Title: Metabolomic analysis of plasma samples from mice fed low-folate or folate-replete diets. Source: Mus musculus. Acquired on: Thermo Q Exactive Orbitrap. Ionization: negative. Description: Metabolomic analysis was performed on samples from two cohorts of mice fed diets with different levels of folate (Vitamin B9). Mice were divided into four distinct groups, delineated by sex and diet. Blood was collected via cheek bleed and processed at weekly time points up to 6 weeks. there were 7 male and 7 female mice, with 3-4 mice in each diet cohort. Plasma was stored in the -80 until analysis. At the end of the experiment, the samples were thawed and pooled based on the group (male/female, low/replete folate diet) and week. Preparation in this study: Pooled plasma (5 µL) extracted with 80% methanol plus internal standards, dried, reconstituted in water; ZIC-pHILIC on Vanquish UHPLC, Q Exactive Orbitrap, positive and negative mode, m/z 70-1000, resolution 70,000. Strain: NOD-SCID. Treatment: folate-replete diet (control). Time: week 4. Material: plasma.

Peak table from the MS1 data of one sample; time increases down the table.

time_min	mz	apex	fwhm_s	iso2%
10.27	277.057	8.5e4	19	-
10.27	234.922	6.5e4	25	-
10.27	411.091	5.2e4	15	-
10.29	648.203	6.1e4	14	-
10.29	288.910	5.5e4	25	-
10.31	286.913	1.4e5	20	-
10.31	363.984	1.2e5	18	-
10.31	169.099	1.1e5	46	-
10.31	318.069	7.6e4	12	-
10.31	441.962	4.2e4	17	-
10.31	367.992	4.1e4	18	-
10.31	235.954	3.4e4	28	-
10.33	296.087	3.2e5	11	-
10.33	210.029	3.1e5	9	-
10.33	190.019	2.9e5	18	-
10.33	115.044	1.6e5	13	-
10.33	357.105	1.6e5	11	-
10.33	122.025	1.1e5	7	-
10.33	194.026	1.1e5	15	-
10.33	310.903	1.0e5	27	-
10.33	256.094	1.0e5	11	-
10.33	377.205	4.5e4	7	-
10.33	141.067	4.4e4	15	-
10.33	129.039	3.4e4	8	-
10.33	260.919	3.4e4	32	-
10.35	203.068	3.0e5	9	-
10.35	185.057	2.3e5	11	-
10.35	174.955	1.8e5	26	-
10.35	232.011	1.5e5	9	-
10.35	166.015	1.5e5	9	-
10.35	78.959	1.4e5	20	-
10.35	133.015	1.0e5	11	-
10.35	225.050	6.8e4	12	-
10.35	172.955	4.3e4	24	-
10.35	272.004	3.8e4	9	-
10.37	173.958	2.6e5	27	-
10.37	193.036	2.2e5	12	-
10.37	155.947	1.3e5	26	-
10.37	243.099	4.8e4	15	-
10.37	222.916	4.3e4	30	-
10.37	253.993	4.1e4	5	-
10.37	192.019	4.0e4	11	-
10.37	296.039	3.6e4	13	-
10.39	303.132	4.5e5	11	-
10.39	328.982	9.3e4	9	-
10.39	259.921	4.8e4	33	-
10.41	222.008	2.1e5	11	-
10.41	251.004	1.8e5	11	-
10.41	324.946	9.9e4	12	-
10.41	157.015	7.3e4	19	-
10.41	246.969	6.1e4	11	-
10.41	250.008	5.6e4	9	-
10.41	325.114	4.6e4	12	-
10.41	155.066	3.7e4	24	-
10.41	278.999	3.7e4	9	-
10.41	398.974	3.5e4	7	-
10.43	73.030	3.6e5	12	-
10.43	156.944	1.1e5	30	-
10.43	298.914	7.7e4	37	-
10.43	206.047	6.5e4	31	-
10.43	206.951	3.9e4	28	-
10.43	763.567	3.5e4	60	-
10.45	258.922	2.6e5	41	-
10.45	168.991	1.5e5	11	-
10.45	258.039	6.3e4	11	-
10.45	139.002	4.9e4	7	-
10.45	313.932	4.1e4	23	-
10.45	293.892	3.6e4	25	-
10.47	292.892	1.8e5	25	-
10.47	336.899	1.7e5	41	-
10.47	130.023	1.1e5	19	-
10.47	233.925	1.0e5	26	-
10.47	116.929	5.5e4	30	-
10.47	406.903	4.9e4	33	-
10.47	868.575	3.4e4	32	-
10.49	205.833	3.2e5	67	-
10.49	203.835	3.0e5	68	-
10.49	90.972	1.2e5	55	-
10.49	162.961	1.1e5	27	-
10.49	228.932	8.1e4	18	-
10.49	257.925	6.9e4	37	-
10.49	294.766	6.3e4	55	-
10.51	99.009	2.9e5	22	-
10.51	442.963	1.7e5	13	-
10.51	276.932	8.6e4	43	-
10.51	260.024	7.7e4	13	-
10.51	134.973	7.0e4	31	-
10.51	364.986	6.2e4	20	-
10.51	280.904	5.9e4	36	-
10.51	313.005	5.8e4	15	-
10.51	197.958	5.3e4	67	-
10.51	130.999	5.0e4	15	-
10.51	114.902	4.8e4	67	-
10.51	140.979	4.6e4	36	-
10.51	149.035	4.3e4	19	-
10.51	140.966	4.0e4	37	-
10.51	460.974	3.9e4	13	-
10.53	198.955	1.8e5	71	-
10.53	194.940	1.1e5	31	-
10.53	188.940	7.0e4	30	-
